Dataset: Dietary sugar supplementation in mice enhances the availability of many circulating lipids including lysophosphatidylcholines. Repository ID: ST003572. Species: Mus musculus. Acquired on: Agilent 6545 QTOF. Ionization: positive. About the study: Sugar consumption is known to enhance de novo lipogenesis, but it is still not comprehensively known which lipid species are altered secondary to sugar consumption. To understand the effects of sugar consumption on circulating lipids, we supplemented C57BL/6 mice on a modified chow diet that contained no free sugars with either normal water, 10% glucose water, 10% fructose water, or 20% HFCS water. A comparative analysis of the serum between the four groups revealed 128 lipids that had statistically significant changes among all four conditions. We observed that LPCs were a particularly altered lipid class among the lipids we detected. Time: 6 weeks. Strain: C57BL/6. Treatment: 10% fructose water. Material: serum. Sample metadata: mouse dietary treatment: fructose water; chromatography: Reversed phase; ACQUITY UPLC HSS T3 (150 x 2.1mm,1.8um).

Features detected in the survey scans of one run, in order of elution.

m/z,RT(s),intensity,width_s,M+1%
455.5,485,5.3e2,7,-
212.2,485,3.4e2,2,-
1012.7,486,3.3e2,10,-
484.4,486,3.9e2,8,-
398.4,487,2.9e2,4,-
236.9,488,4.0e2,7,-
660.5,488,3.3e2,8,-
408.4,489,3.7e2,9,-
540.4,489,2.8e2,4,-
748.8,490,8.5e2,11,-
434.8,490,3.0e2,6,-
660.8,491,3.7e2,13,-
892.5,492,3.1e2,6,-
473.4,492,3.8e2,6,-
214.9,492,3.4e2,4,-
792.8,493,7.8e2,25,-
1166.7,493,3.1e2,6,-
441.4,494,9.6e2,7,32
626.4,494,3.4e2,4,-
455.5,495,4.2e2,6,-
434.8,495,3.4e2,8,-
336.3,496,8.6e2,7,-
298.3,496,8.6e2,12,-
716.4,497,4.0e2,36,-
496.4,498,4.7e2,4,-
270.3,499,1.0e3,7,-
733.5,499,4.2e2,5,-
616.5,499,3.9e2,3,-
456.8,499,3.7e2,6,-
734.0,499,3.6e2,3,-
408.4,500,3.8e2,3,-
936.6,501,3.1e2,5,-
711.5,504,5.4e2,8,-
672.4,504,3.6e2,5,-
1166.7,505,3.6e2,28,-
712.0,505,5.3e2,6,-
257.3,506,4.1e2,27,-
660.7,506,3.3e2,3,-
1188.7,506,3.3e2,8,-
370.4,506,4.2e2,16,-
452.4,506,4.1e2,5,-
1012.7,507,3.5e2,31,-
678.5,507,3.0e2,4,-
689.5,508,8.8e2,6,49
265.3,508,4.0e2,6,-
690.0,508,7.4e2,7,-
563.6,508,6.5e2,38,-
572.4,508,4.2e2,12,-
610.8,508,3.6e2,10,-
528.4,509,3.4e2,11,-
616.5,510,3.2e2,7,-
660.8,511,3.4e2,19,-
632.8,511,2.8e2,5,-
484.4,512,3.1e2,19,-
667.5,513,8.7e2,7,46
668.0,514,8.4e2,6,-
456.8,514,2.9e2,7,-
466.3,514,4.2e2,6,-
716.4,515,4.1e2,11,-
646.0,518,8.0e2,5,-
265.3,518,3.6e2,3,-
214.9,518,3.5e2,12,-
645.5,519,1.1e3,6,-
408.3,519,3.2e2,7,-
565.4,519,3.4e2,3,-
456.8,519,3.3e2,8,-
892.5,520,3.1e2,3,-
616.5,520,3.1e2,4,-
434.8,521,3.2e2,18,-
623.5,523,1.0e3,8,39
624.0,523,9.0e2,7,-
748.8,523,8.1e2,13,-
610.8,523,3.8e2,17,-
281.3,523,2.9e2,5,-
484.4,523,2.8e2,13,-
398.4,526,1.0e3,18,-
601.9,527,8.0e2,8,-
748.8,528,6.2e2,2,-
602.4,528,3.6e2,2,-
572.4,529,3.7e2,21,-
283.3,529,1.9e3,18,-
326.3,529,1.5e3,7,31
601.4,529,1.2e3,7,-
836.8,529,4.2e2,87,-
716.4,529,3.9e2,33,-
1166.7,529,3.6e2,11,-
434.8,532,3.7e2,25,-
257.3,533,3.5e2,17,-
579.9,533,7.8e2,8,-
580.4,533,4.5e2,6,-
610.8,534,3.6e2,17,-
579.4,535,1.1e3,8,-
456.8,535,3.7e2,6,-
473.4,535,1.7e3,7,-
408.3,535,1.2e3,7,28
370.4,535,3.8e2,18,-
1012.7,535,3.5e2,12,-
228.2,536,9.5e2,6,-
424.3,536,3.4e2,4,-
682.8,536,2.7e2,3,-
